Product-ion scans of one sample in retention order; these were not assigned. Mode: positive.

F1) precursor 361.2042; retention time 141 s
m/e: 86.0941, 101.0688, 120.0788, 158.0945, 175.1170, 176.1052, 201.1227, 221.1280, 222.1330, 228.1347, 229.1174, 232.1402, 243.1310, 247.1096, 249.1217, 261.1448, 263.1353, 310.6787, 345.2219, 352.7007, 359.2301, 361.2040
I(rel): 20, 8, 40, 10, 8, 6, 14, 100, 13, 10, 52, 11, 17, 8, 28, 8, 6, 19, 7, 10, 14, 66

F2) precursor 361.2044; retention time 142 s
m/e: 86.0936, 101.0685, 120.0788, 132.1010, 158.0951, 175.1182, 176.1070, 177.1045, 201.1235, 215.1135, 215.1372, 221.1281, 222.1307, 229.1179, 232.1393, 243.1344, 249.1230, 306.1464, 310.6796, 345.2232, 359.2284, 361.2047
I(rel): 37, 6, 39, 6, 7, 9, 9, 6, 8, 11, 8, 100, 12, 32, 7, 36, 51, 8, 18, 11, 7, 57

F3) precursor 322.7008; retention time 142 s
m/e: 86.0947, 110.0696, 116.0641, 120.0789, 129.0978, 130.0663, 130.0832, 136.0721, 144.9654, 147.0707, 170.0747, 190.7830, 199.1775, 201.1226, 229.1518, 267.1111, 294.1838, 310.6761, 313.6912, 321.1039, 321.1578, 322.6998
I(rel): 100, 46, 43, 60, 36, 34, 37, 34, 18, 26, 21, 22, 20, 20, 27, 23, 21, 20, 22, 20, 20, 67

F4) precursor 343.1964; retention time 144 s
m/e: 86.0927, 110.0688, 116.0681, 120.0784, 121.0801, 172.1186, 173.1252, 175.1100, 184.1088, 189.1275, 199.1781, 201.1215, 227.1719, 229.1531, 239.1409, 255.1191, 294.1834, 309.1435, 326.1716, 327.1997, 341.1546, 343.1993
I(rel): 100, 23, 81, 29, 20, 29, 21, 26, 22, 20, 43, 33, 54, 67, 38, 21, 28, 79, 45, 36, 34, 91

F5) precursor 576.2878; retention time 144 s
m/e: 86.0926, 132.1030, 171.0742, 173.0948, 187.0713, 187.1097, 189.0842, 215.1390, 217.0843, 227.1047, 231.0961, 243.1326, 244.1307, 330.1512, 346.1218, 459.2144, 572.8213, 573.2806, 573.3428, 573.8043, 574.2919, 576.2863
I(rel): 90, 26, 34, 22, 30, 30, 75, 61, 34, 24, 28, 24, 30, 26, 75, 41, 34, 58, 35, 42, 83, 100

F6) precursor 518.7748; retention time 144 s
m/e: 84.0777, 86.0930, 110.0690, 117.0753, 120.0810, 129.1009, 171.1127, 187.1443, 190.0578, 203.1009, 215.1367, 229.0827, 229.1539, 230.1547, 245.0963, 250.1296, 507.5047, 516.2622, 516.2960, 516.9475, 517.1960, 518.7733
I(rel): 8, 23, 7, 6, 12, 10, 7, 10, 7, 11, 16, 8, 34, 15, 7, 8, 6, 7, 9, 7, 6, 100

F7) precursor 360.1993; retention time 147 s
m/e: 84.0406, 84.0774, 86.0936, 120.0795, 121.0805, 127.0857, 143.1142, 201.1255, 211.1382, 213.1552, 221.1286, 229.1192, 243.1288, 245.1272, 247.1078, 263.1313, 264.1471, 310.6719, 326.7127, 342.1941, 358.1946, 360.1966
I(rel): 23, 30, 92, 40, 21, 21, 42, 30, 22, 24, 21, 24, 28, 38, 33, 32, 25, 20, 75, 23, 21, 100

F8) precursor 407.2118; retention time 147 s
m/e: 84.0410, 84.0781, 86.0936, 102.0515, 120.0787, 129.1008, 130.0835, 136.0739, 147.1121, 202.0850, 246.1229, 247.1067, 274.1176, 275.1022, 294.1792, 295.1827, 393.2533, 398.2063, 398.7046, 399.2018, 404.1428, 407.2122
I(rel): 17, 16, 13, 11, 38, 18, 21, 52, 31, 10, 25, 37, 11, 12, 42, 9, 14, 81, 39, 18, 13, 100

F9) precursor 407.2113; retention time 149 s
m/e: 84.0413, 86.0940, 102.0515, 120.0789, 129.0999, 130.0836, 136.0741, 147.1103, 201.1223, 246.1224, 247.1064, 275.1006, 294.1814, 393.2444, 398.2069, 398.7031, 399.2039, 399.7079, 403.1612, 404.1470, 405.2151, 407.2126
I(rel): 7, 17, 11, 29, 17, 14, 36, 26, 10, 13, 19, 8, 44, 9, 100, 38, 14, 7, 7, 14, 6, 99

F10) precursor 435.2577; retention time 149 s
m/e: 84.0789, 86.0933, 120.0777, 129.0999, 132.0998, 136.0734, 173.1261, 185.1654, 186.1657, 199.1076, 201.1207, 213.1566, 227.1003, 301.1488, 318.1829, 329.1835, 329.6834, 330.1895, 431.2635, 433.2334, 433.2627, 435.2606
I(rel): 14, 29, 19, 8, 9, 9, 13, 65, 11, 16, 10, 51, 22, 8, 13, 100, 23, 8, 10, 9, 8, 14

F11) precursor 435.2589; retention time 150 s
m/e: 86.0940, 116.0672, 120.0787, 136.0744, 185.1635, 189.0892, 199.1071, 200.1362, 201.1235, 213.1586, 214.1606, 215.1378, 227.1008, 228.1338, 233.1479, 286.1403, 320.1707, 329.1821, 329.6829, 433.1794, 433.2319, 435.2556
I(rel): 71, 18, 15, 24, 94, 13, 14, 21, 18, 51, 14, 22, 15, 22, 13, 14, 15, 100, 46, 12, 26, 18

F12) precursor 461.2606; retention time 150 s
m/e: 86.0938, 120.0788, 127.0812, 129.1008, 136.0736, 171.1123, 182.0777, 183.1103, 185.1250, 200.1402, 201.1225, 215.1394, 217.1172, 219.1330, 229.1208, 233.1512, 344.1814, 443.2465, 458.7734, 459.2492, 459.2834, 461.2563
I(rel): 62, 60, 16, 27, 36, 19, 23, 49, 30, 18, 29, 69, 18, 23, 25, 51, 16, 19, 25, 47, 23, 100

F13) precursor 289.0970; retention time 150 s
m/e: 86.0931, 102.0492, 104.0468, 120.0785, 123.1148, 129.1000, 154.0073, 155.1270, 177.0930, 179.0538, 183.1180, 185.0312, 185.0939, 189.0720, 217.1256, 226.1468, 238.0393, 245.1520, 254.0992, 256.1248, 284.1118, 289.0983
I(rel): 7, 6, 5, 5, 9, 7, 7, 5, 6, 5, 5, 7, 5, 5, 5, 5, 6, 5, 5, 6, 6, 100

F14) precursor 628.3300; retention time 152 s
m/e: 127.0838, 136.0735, 143.1145, 155.0785, 169.0968, 186.1240, 187.1267, 197.1282, 214.1238, 215.1390, 229.1494, 243.1345, 256.1306, 284.1257, 318.1683, 339.1666, 367.1763, 415.2183, 416.2225, 625.3146, 626.3301, 628.3309
I(rel): 5, 5, 5, 13, 9, 17, 5, 10, 7, 4, 4, 13, 6, 25, 9, 6, 4, 100, 8, 5, 4, 97

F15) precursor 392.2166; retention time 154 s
m/e: 84.0783, 86.0944, 102.0524, 110.0683, 116.0713, 118.0840, 120.0768, 129.0993, 136.0733, 183.0845, 201.1258, 229.1170, 229.1544, 233.1285, 261.0919, 275.1173, 277.1152, 332.6912, 389.8924, 390.2045, 390.7155, 392.2186
I(rel): 8, 11, 9, 11, 8, 13, 22, 17, 25, 10, 15, 13, 41, 22, 12, 10, 9, 9, 10, 14, 8, 100

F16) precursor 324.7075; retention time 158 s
m/e: 86.0932, 114.0851, 116.0692, 120.0777, 129.0999, 130.0827, 147.1129, 167.1127, 175.1163, 191.1135, 192.0638, 199.1776, 204.1338, 227.1721, 228.1788, 270.1588, 275.1801, 276.1187, 305.1535, 316.6783, 323.1497, 324.7100
I(rel): 100, 12, 11, 31, 10, 17, 17, 12, 16, 11, 32, 58, 22, 24, 17, 18, 12, 11, 12, 13, 12, 31

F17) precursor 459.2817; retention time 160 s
m/e: 86.0935, 120.0787, 129.0984, 136.0717, 167.0827, 183.1123, 185.1599, 197.1300, 201.1233, 215.1369, 217.1513, 229.1166, 229.1530, 231.1708, 243.1374, 328.1906, 342.2027, 441.2198, 441.2663, 457.2592, 457.7698, 459.2809
I(rel): 72, 32, 16, 39, 20, 21, 16, 19, 60, 100, 23, 58, 74, 91, 29, 22, 38, 21, 19, 56, 22, 87

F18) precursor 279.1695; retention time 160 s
m/e: 86.0456, 86.0930, 120.0784, 121.0818, 132.0986, 166.0840, 172.0283, 265.1661, 273.1161, 279.1717
I(rel): 4, 17, 100, 4, 9, 12, 5, 5, 8, 61

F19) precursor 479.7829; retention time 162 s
m/e: 86.0932, 129.0993, 147.1116, 183.1094, 185.1309, 185.1637, 186.1660, 187.1427, 201.1221, 202.0837, 213.1586, 214.1609, 215.1384, 229.1151, 246.1804, 300.1567, 328.1886, 328.2281, 399.2230, 430.2501, 447.2510, 479.7831
I(rel): 19, 4, 5, 4, 3, 37, 3, 5, 3, 3, 39, 6, 7, 4, 4, 4, 6, 3, 4, 4, 4, 100

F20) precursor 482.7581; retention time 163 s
m/e: 86.0929, 129.1002, 147.1104, 185.0927, 185.1646, 186.1684, 187.0702, 187.1087, 187.1449, 201.1208, 213.1190, 213.1577, 214.1642, 215.1364, 229.1184, 300.1571, 328.1880, 417.2051, 417.7058, 479.7845, 480.2834, 480.7862
I(rel): 51, 10, 13, 7, 62, 13, 11, 8, 18, 11, 7, 58, 16, 14, 18, 15, 13, 11, 8, 85, 100, 27

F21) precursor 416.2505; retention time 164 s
m/e: 86.0926, 116.0671, 143.0780, 161.0906, 171.0763, 175.1176, 189.0863, 199.1796, 215.1390, 243.1376, 263.1412, 270.1761, 285.1494, 288.2022, 300.1195, 318.1298, 372.7389, 401.2886, 407.2463, 407.7465, 414.2166, 416.2508
I(rel): 24, 11, 9, 47, 14, 21, 55, 11, 10, 9, 15, 9, 8, 17, 17, 10, 20, 23, 45, 26, 7, 100

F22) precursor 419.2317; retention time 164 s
m/e: 86.0924, 116.0674, 129.0992, 143.0815, 150.0564, 161.0923, 166.0843, 171.0733, 172.0737, 175.1158, 189.0844, 199.1800, 215.1410, 263.1389, 270.1821, 286.1480, 373.2332, 401.2892, 402.2879, 407.7482, 416.7539, 417.2300
I(rel): 100, 45, 24, 25, 18, 18, 19, 27, 13, 34, 29, 16, 26, 31, 25, 14, 16, 15, 25, 43, 93, 26

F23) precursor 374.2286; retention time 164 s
m/e: 86.0932, 87.0975, 102.0515, 116.0675, 120.0795, 130.0704, 132.0977, 136.0715, 157.1313, 195.0249, 197.1248, 215.1380, 242.1488, 243.1324, 244.1363, 245.1918, 260.1687, 261.1611, 284.1416, 363.1892, 372.2060, 374.2298
I(rel): 100, 18, 12, 23, 23, 10, 19, 10, 12, 10, 32, 29, 40, 100, 19, 10, 10, 27, 10, 14, 20, 50

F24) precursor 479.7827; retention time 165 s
m/e: 86.0934, 120.0806, 129.0997, 136.0710, 157.1373, 185.0884, 185.1631, 187.0699, 187.1428, 201.1224, 204.1350, 213.1604, 215.1420, 300.1475, 373.1890, 374.2019, 417.1992, 447.2593, 477.2636, 477.7708, 478.2457, 479.7840
I(rel): 37, 38, 13, 20, 14, 13, 39, 16, 45, 21, 13, 34, 20, 17, 13, 14, 21, 20, 29, 15, 21, 100

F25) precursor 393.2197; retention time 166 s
m/e: 86.0941, 110.0667, 114.0895, 116.0670, 120.0784, 128.1055, 129.0997, 136.0728, 217.1016, 229.0945, 230.1421, 231.1745, 234.1223, 244.1161, 262.1205, 263.1260, 273.1793, 312.1529, 375.2220, 378.1330, 382.7037, 393.2171
I(rel): 100, 19, 15, 17, 56, 12, 25, 34, 17, 13, 16, 16, 30, 21, 35, 17, 19, 12, 12, 16, 12, 50

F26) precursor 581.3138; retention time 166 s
m/e: 86.0935, 136.0734, 145.0955, 147.1105, 157.1367, 173.0921, 201.1231, 211.1451, 215.1397, 226.1153, 243.1305, 278.1518, 326.1733, 341.1611, 344.1864, 510.2970, 563.2802, 578.3107, 578.8065, 579.3033, 579.7927, 581.3149
I(rel): 29, 12, 10, 10, 12, 13, 18, 11, 43, 13, 27, 10, 15, 12, 12, 12, 12, 20, 44, 41, 18, 100

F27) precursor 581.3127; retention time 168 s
m/e: 87.1008, 120.0779, 136.0736, 155.0780, 200.1403, 201.1278, 215.1358, 216.0900, 235.1009, 263.1145, 299.1335, 455.2408, 490.2705, 492.2118, 578.2937, 578.3615, 578.5938, 578.7964, 579.3173, 579.3729, 579.7703, 579.8114
I(rel): 18, 59, 50, 23, 21, 19, 60, 17, 19, 22, 18, 26, 20, 17, 49, 25, 18, 20, 100, 18, 31, 38

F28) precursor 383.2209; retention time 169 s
m/e: 86.0936, 104.0510, 116.0667, 120.0783, 127.0876, 129.0978, 130.0838, 147.1102, 149.0714, 159.0883, 197.1259, 209.1065, 214.1495, 233.1664, 243.0769, 246.1770, 260.1089, 261.1586, 288.2097, 374.7065, 381.2003, 383.2206
I(rel): 18, 39, 7, 15, 7, 11, 7, 11, 7, 5, 12, 5, 6, 5, 4, 9, 18, 5, 5, 11, 9, 100

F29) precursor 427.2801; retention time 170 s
m/e: 86.0944, 120.0786, 129.1021, 136.0748, 141.1015, 185.0902, 185.1637, 187.1045, 196.1078, 213.1587, 217.0875, 217.1534, 229.1524, 231.1670, 263.1443, 267.1163, 300.1624, 343.1738, 369.7169, 418.7633, 425.2837, 427.2797
I(rel): 88, 17, 12, 24, 11, 18, 65, 31, 22, 51, 10, 20, 53, 16, 12, 15, 14, 11, 12, 11, 12, 100

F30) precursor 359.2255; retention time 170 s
m/e: 84.0767, 86.0944, 104.0521, 116.0712, 120.0782, 129.0967, 143.1169, 147.1110, 171.1130, 189.1246, 201.1197, 213.1633, 215.1418, 226.1281, 228.1331, 244.1669, 277.1076, 312.1883, 314.2098, 342.2098, 353.2081, 359.2234
I(rel): 35, 100, 31, 39, 33, 57, 49, 28, 31, 63, 31, 29, 34, 23, 45, 26, 23, 22, 26, 22, 34, 28

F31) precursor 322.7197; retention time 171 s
m/e: 75.0518, 84.0776, 86.0931, 116.0687, 120.0798, 129.0983, 132.0988, 136.0771, 139.8511, 143.1127, 149.1344, 154.0903, 164.0651, 165.0705, 171.1127, 182.0819, 187.1438, 188.1430, 212.0941, 251.1453, 289.0980, 294.2223
I(rel): 14, 37, 100, 16, 38, 16, 18, 21, 15, 60, 15, 15, 27, 20, 54, 99, 15, 20, 22, 21, 15, 15

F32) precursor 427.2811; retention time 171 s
m/e: 86.0941, 116.0682, 120.0767, 129.0984, 136.0730, 183.1429, 185.0923, 185.1628, 186.1268, 197.1268, 201.1216, 211.1441, 213.1208, 213.1588, 215.1390, 229.1533, 265.1271, 283.1394, 369.7215, 389.2323, 425.2532, 427.2782
I(rel): 41, 18, 33, 55, 25, 18, 23, 29, 28, 17, 18, 20, 49, 72, 23, 100, 17, 20, 22, 18, 18, 81

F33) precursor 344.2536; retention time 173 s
m/e: 84.0773, 86.0945, 112.0862, 132.0982, 156.0731, 183.1500, 185.1637, 199.1477, 199.1800, 200.1831, 211.1415, 213.1602, 213.9936, 227.1741, 228.1783, 231.1709, 232.1456, 245.1835, 335.1948, 342.1630, 342.2365, 344.2565
I(rel): 11, 63, 13, 27, 11, 25, 51, 11, 33, 16, 25, 100, 11, 54, 12, 32, 14, 40, 11, 38, 98, 63

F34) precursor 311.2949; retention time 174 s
m/e: 86.0929, 120.0798, 132.0984, 139.0462, 146.0919, 149.1329, 155.0811, 169.1200, 170.0614, 171.0694, 221.1000, 222.1093, 233.1421, 247.2412, 264.0892, 264.2357, 265.2561, 266.2526, 267.1096, 270.1244, 282.0793, 311.2935
I(rel): 100, 33, 31, 18, 14, 20, 15, 21, 16, 15, 23, 14, 19, 16, 15, 18, 20, 14, 34, 16, 14, 48

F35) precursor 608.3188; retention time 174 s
m/e: 101.0697, 120.0788, 136.0724, 183.1472, 201.1254, 211.1430, 215.1391, 229.1127, 231.1026, 244.1628, 249.1241, 277.1194, 387.1644, 405.1745, 502.2594, 599.3053, 600.3191, 605.2896, 605.8386, 606.3075, 606.7931, 608.3173
I(rel): 30, 58, 17, 29, 17, 40, 19, 18, 20, 21, 24, 31, 32, 17, 31, 26, 19, 23, 18, 47, 17, 100

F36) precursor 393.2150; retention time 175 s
m/e: 86.0931, 87.0963, 116.0693, 120.0790, 129.1007, 136.0712, 143.1149, 149.0275, 183.1464, 200.1335, 226.1115, 229.1224, 234.1236, 235.1093, 262.1198, 263.1306, 267.1480, 301.1179, 347.1234, 391.2115, 391.2405, 393.2173
I(rel): 73, 23, 24, 100, 34, 59, 34, 24, 24, 25, 26, 40, 49, 34, 80, 24, 33, 24, 32, 33, 30, 55

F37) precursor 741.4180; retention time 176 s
m/e: 120.0786, 183.1511, 205.0983, 217.1124, 240.1362, 269.1217, 279.1183, 297.1502, 311.1356, 339.1639, 398.1678, 401.2289, 497.2374, 610.3323, 619.8557, 629.3209, 738.2955, 738.3442, 739.3598, 739.4221, 739.8309, 741.4132
I(rel): 10, 9, 8, 10, 8, 8, 8, 8, 8, 8, 19, 8, 9, 8, 11, 8, 8, 8, 13, 9, 10, 100

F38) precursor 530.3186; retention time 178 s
m/e: 86.0924, 120.0788, 129.1011, 132.0990, 147.1137, 183.1124, 185.1603, 201.1229, 207.1132, 213.1608, 217.0824, 229.1173, 229.1520, 256.0980, 318.1582, 328.1886, 357.2231, 399.2277, 527.2742, 527.3216, 528.3082, 530.3206
I(rel): 35, 14, 14, 10, 15, 7, 13, 7, 8, 18, 7, 11, 15, 7, 9, 14, 7, 19, 9, 10, 18, 100

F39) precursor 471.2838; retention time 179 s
m/e: 86.0923, 120.0791, 132.0990, 136.0743, 211.1472, 214.1528, 215.1142, 215.1366, 227.1717, 229.1507, 231.1713, 232.1734, 242.1483, 243.1312, 245.1852, 342.1949, 355.2290, 358.1951, 468.2532, 469.2305, 469.2700, 471.2820
I(rel): 72, 46, 15, 13, 15, 24, 15, 25, 15, 25, 16, 13, 24, 22, 29, 18, 24, 24, 16, 18, 13, 100

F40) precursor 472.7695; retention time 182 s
m/e: 86.0940, 101.0686, 120.0789, 143.1168, 169.1327, 197.1280, 215.1411, 229.1546, 230.1298, 231.1713, 242.1510, 243.1399, 299.1644, 352.1992, 352.7052, 408.7361, 409.2367, 411.2278, 428.2603, 429.2658, 470.8163, 472.7677
I(rel): 57, 11, 14, 16, 11, 8, 19, 31, 9, 15, 20, 12, 9, 12, 9, 15, 9, 8, 44, 14, 9, 100

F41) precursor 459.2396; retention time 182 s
m/e: 86.0942, 110.0700, 120.0789, 132.1006, 136.0734, 137.0757, 159.0878, 169.1315, 180.0983, 186.1246, 214.1145, 215.1361, 223.1073, 229.1543, 231.1658, 251.1024, 251.1486, 364.1561, 450.2477, 456.4917, 457.2552, 459.2429
I(rel): 19, 16, 11, 8, 64, 7, 7, 6, 6, 8, 7, 11, 7, 8, 11, 10, 6, 6, 8, 7, 8, 100

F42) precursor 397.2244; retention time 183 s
m/e: 84.0770, 86.0940, 110.0682, 118.0831, 120.0789, 129.0997, 136.0746, 143.1157, 171.1144, 173.1287, 174.1300, 201.1227, 229.1263, 229.1527, 230.1573, 255.1436, 272.1736, 285.0611, 391.1996, 391.6789, 395.1991, 397.2263
I(rel): 19, 32, 12, 25, 72, 14, 21, 100, 32, 45, 13, 33, 17, 79, 14, 12, 14, 12, 11, 12, 12, 25

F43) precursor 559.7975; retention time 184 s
m/e: 86.0942, 87.0526, 120.0784, 130.0665, 132.0814, 136.0758, 159.0905, 171.1164, 172.1159, 187.0698, 187.1093, 227.1009, 229.1523, 319.1252, 428.2471, 512.2519, 556.2682, 556.8138, 557.2863, 557.3606, 557.7990, 559.7894
I(rel): 92, 30, 45, 45, 46, 76, 73, 37, 37, 63, 38, 46, 67, 35, 32, 37, 56, 34, 48, 59, 43, 100

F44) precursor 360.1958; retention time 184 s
m/e: 86.0944, 132.1007, 133.0843, 147.1148, 172.0777, 183.1080, 199.0891, 199.1793, 201.1164, 215.1158, 227.1359, 227.1709, 229.1089, 229.1541, 230.1654, 285.0667, 299.0894, 342.2040, 345.1608, 358.2420, 358.2702, 360.1958
I(rel): 49, 10, 9, 9, 8, 8, 8, 18, 10, 8, 13, 16, 9, 100, 8, 12, 8, 12, 8, 16, 11, 93

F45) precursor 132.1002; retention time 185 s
m/e: 86.0926, 91.0541, 108.9593, 113.9628, 114.9632, 117.0392, 121.0295, 132.0996
I(rel): 100, 12, 10, 6, 7, 8, 8, 100

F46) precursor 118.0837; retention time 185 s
m/e: 95.0094, 118.0839
I(rel): 8, 100

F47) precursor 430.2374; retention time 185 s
m/e: 86.0929, 116.0673, 120.0785, 121.0818, 123.1164, 129.0984, 136.0720, 159.0619, 173.1262, 195.0846, 201.1190, 216.1224, 217.1255, 242.1362, 251.1465, 310.1623, 314.2075, 394.7092, 395.2095, 423.2030, 428.2189, 430.2433
I(rel): 25, 11, 56, 9, 9, 12, 10, 18, 11, 9, 8, 76, 8, 10, 8, 8, 12, 22, 14, 8, 8, 100

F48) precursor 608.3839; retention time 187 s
m/e: 89.0553, 110.0706, 120.0795, 129.0989, 136.0728, 143.1203, 185.1622, 203.1063, 216.1019, 217.1338, 229.1562, 253.1417, 280.9022, 309.1868, 505.2422, 591.3483, 592.3566, 605.2495, 605.3285, 606.3099, 606.8406, 608.3901
I(rel): 20, 22, 33, 20, 43, 28, 25, 22, 26, 33, 24, 24, 20, 20, 22, 53, 29, 22, 54, 100, 43, 88

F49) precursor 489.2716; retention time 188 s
m/e: 84.0393, 84.0761, 86.0921, 120.0772, 130.0637, 136.0727, 159.0904, 183.1458, 185.1258, 227.1772, 245.1255, 259.1010, 263.1347, 372.1960, 443.2336, 484.5856, 484.9193, 485.2534, 486.7947, 487.2761, 487.7608, 489.2703
I(rel): 22, 29, 47, 43, 37, 39, 51, 24, 24, 29, 27, 23, 26, 26, 26, 40, 37, 31, 25, 37, 30, 100

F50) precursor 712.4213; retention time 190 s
m/e: 120.0779, 136.0731, 155.0808, 173.0922, 199.1856, 213.1242, 215.1388, 236.1473, 282.1647, 284.1230, 318.1620, 369.2118, 397.2067, 486.2556, 487.2615, 510.2866, 708.8704, 709.0089, 709.2283, 709.3521, 710.3523, 712.4227
I(rel): 45, 17, 24, 12, 15, 17, 15, 12, 12, 45, 13, 20, 22, 94, 28, 18, 21, 14, 15, 25, 29, 100

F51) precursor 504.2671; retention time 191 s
m/e: 86.0935, 102.0520, 120.0786, 130.0626, 132.0999, 136.0745, 159.0926, 171.1131, 187.1049, 195.0895, 201.1166, 229.1324, 229.1547, 263.1389, 357.2136, 439.2220, 461.2618, 501.2844, 502.2208, 502.2805, 502.3351, 504.2653
I(rel): 94, 29, 100, 29, 23, 67, 43, 30, 66, 27, 27, 33, 68, 33, 28, 25, 23, 32, 37, 23, 30, 49

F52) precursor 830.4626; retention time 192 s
m/e: 175.0678, 227.1693, 232.1053, 242.1658, 243.0970, 243.1320, 285.0850, 311.1660, 312.1443, 328.1904, 329.1952, 399.2298, 488.2249, 512.3126, 534.2208, 608.2274, 609.3328, 697.3555, 713.3826, 827.4638, 828.3105, 830.4612
I(rel): 17, 18, 14, 14, 17, 13, 15, 15, 19, 33, 14, 55, 13, 17, 19, 14, 13, 17, 13, 17, 16, 100

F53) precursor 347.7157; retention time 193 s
m/e: 86.0928, 110.0696, 120.0779, 129.0997, 132.1000, 153.1007, 178.1325, 190.1055, 201.1277, 203.1350, 223.1555, 251.1503, 263.0835, 268.1748, 277.1048, 282.1706, 299.0029, 305.1854, 311.2998, 319.2032, 329.1574, 345.7330
I(rel): 86, 23, 26, 16, 100, 9, 30, 9, 15, 26, 31, 44, 9, 10, 10, 24, 8, 11, 14, 10, 9, 11

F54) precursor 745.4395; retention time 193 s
m/e: 86.0929, 120.0776, 129.0990, 136.0745, 155.1200, 159.0931, 171.1124, 187.1440, 226.1180, 251.1044, 275.1765, 339.1973, 385.1297, 385.2068, 501.2421, 618.6889, 660.3914, 660.8669, 661.3985, 742.3536, 742.4017, 745.4352
I(rel): 20, 24, 22, 37, 21, 28, 20, 20, 31, 22, 19, 18, 21, 19, 20, 25, 52, 21, 29, 63, 35, 100

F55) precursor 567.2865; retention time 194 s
m/e: 86.0942, 104.0500, 110.0703, 136.0738, 169.0942, 215.1366, 221.0936, 227.1065, 229.1200, 235.1172, 244.1302, 263.1407, 265.1158, 293.1141, 340.1967, 475.2511, 489.1887, 559.2720, 564.2874, 564.8208, 565.2864, 567.2885
I(rel): 50, 30, 21, 100, 18, 24, 16, 18, 31, 28, 25, 17, 56, 19, 22, 15, 16, 17, 45, 15, 34, 66

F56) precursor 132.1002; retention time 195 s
m/e: 86.0926, 86.9742, 100.9407, 112.0253, 113.9579, 120.0228, 120.0558, 132.0983
I(rel): 84, 7, 8, 15, 5, 6, 9, 100

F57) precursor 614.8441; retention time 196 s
m/e: 86.0976, 120.0781, 126.0526, 129.0992, 136.0722, 147.1115, 159.0901, 171.1087, 183.1101, 185.1013, 185.1592, 215.1343, 229.1162, 251.1009, 260.1420, 286.1544, 375.1277, 486.2584, 551.2943, 611.3270, 612.3159, 613.2919
I(rel): 54, 58, 37, 100, 54, 47, 68, 45, 40, 38, 40, 73, 54, 49, 37, 54, 39, 49, 54, 56, 56, 59

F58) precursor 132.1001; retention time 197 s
m/e: 86.0938, 104.9682, 113.9591, 132.1007
I(rel): 81, 6, 22, 100

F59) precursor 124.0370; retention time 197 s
m/e: 80.0459, 99.9463, 113.9637, 114.0136, 122.0352, 124.0373
I(rel): 8, 6, 5, 8, 6, 100

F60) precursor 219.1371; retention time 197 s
m/e: 97.0950, 97.9832, 121.0291, 145.0632, 147.1191, 148.9978, 149.0900, 160.1139, 163.0654, 163.1501, 172.1303, 176.0824, 177.0934, 177.9260, 191.0232, 191.1400, 195.0172, 195.0430, 196.9583, 203.1102, 216.1321, 219.1405
I(rel): 13, 8, 8, 10, 10, 11, 10, 7, 10, 13, 12, 8, 38, 9, 8, 22, 20, 7, 11, 28, 9, 100

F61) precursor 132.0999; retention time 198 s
m/e: 86.0926, 87.0966, 88.0113, 99.0002, 112.0274, 113.9607, 132.1002
I(rel): 75, 10, 10, 9, 8, 16, 100

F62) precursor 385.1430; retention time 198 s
m/e: 86.0913, 98.0580, 116.0653, 120.0618, 120.0786, 124.0733, 136.0741, 138.0861, 180.1011, 181.1030, 243.1401, 303.1695, 304.1743, 383.2186
I(rel): 7, 7, 4, 4, 8, 15, 4, 5, 100, 8, 4, 71, 13, 7

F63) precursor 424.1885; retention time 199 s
m/e: 86.0925, 102.0505, 110.0672, 116.0704, 120.0772, 124.0743, 129.0995, 136.1132, 180.1011, 181.1012, 207.1136, 303.1684, 304.1764, 310.1028, 422.1794, 422.2507
I(rel): 6, 5, 6, 8, 8, 8, 5, 4, 100, 9, 11, 65, 7, 4, 5, 4

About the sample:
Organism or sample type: Mus musculus
Mass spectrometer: maXis
Study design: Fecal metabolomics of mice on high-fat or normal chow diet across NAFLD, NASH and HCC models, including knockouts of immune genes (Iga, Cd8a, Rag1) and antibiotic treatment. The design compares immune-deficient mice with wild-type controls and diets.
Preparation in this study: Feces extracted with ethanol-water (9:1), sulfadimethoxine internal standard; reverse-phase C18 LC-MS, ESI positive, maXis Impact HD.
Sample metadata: method: reverse phase C18, ESI positive, maXis Impact HD; time: 11 months; strain: C57Bl/6; genotype: Iga knockout; extract: ethanol-water (9:1); treatment: high-fat diet; material: feces; antibiotics: none; health: NASH, HCC, no IgA
Study: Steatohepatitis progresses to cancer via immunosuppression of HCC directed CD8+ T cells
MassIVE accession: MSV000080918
